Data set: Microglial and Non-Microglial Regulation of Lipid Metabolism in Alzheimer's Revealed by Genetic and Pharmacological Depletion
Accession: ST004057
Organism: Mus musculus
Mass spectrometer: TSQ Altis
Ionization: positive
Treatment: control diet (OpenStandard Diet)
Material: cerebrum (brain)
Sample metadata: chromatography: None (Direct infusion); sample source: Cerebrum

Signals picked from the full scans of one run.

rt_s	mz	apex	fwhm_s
4	942.0	1.4e5	7
5	625.2	2.4e5	5
5	624.4	2.2e5	10
5	672.0	1.9e5	10
5	870.4	1.6e5	10
5	664.7	1.4e5	6
5	967.4	1.2e5	9
6	554.7	2.4e5	10
6	627.0	2.1e5	13
6	873.0	1.6e5	10
7	971.8	2.0e5	9
7	625.9	1.8e5	6
7	857.0	1.7e5	8
7	863.9	1.3e5	10
7	954.1	1.3e5	8
7	917.1	1.3e5	10
8	948.3	1.3e5	9
8	910.2	1.2e5	6
8	995.8	1.2e5	9
8	887.2	7.1e4	10
9	910.7	1.9e5	9
9	714.1	1.7e5	10
9	535.7	1.6e5	8
9	642.7	1.6e5	5
9	920.2	1.3e5	10
9	954.6	1.3e5	8
9	907.2	1.3e5	4
9	854.1	1.2e5	11
9	918.4	1.2e5	7
9	933.4	1.2e5	7
9	867.7	1.2e5	11
9	968.4	1.1e5	7
9	976.7	1.1e5	11
9	944.8	1.1e5	6
9	944.0	7.5e4	9
10	710.8	2.4e5	4
10	644.1	1.6e5	4
10	557.6	1.6e5	10
10	879.9	1.6e5	7
10	607.0	1.5e5	5
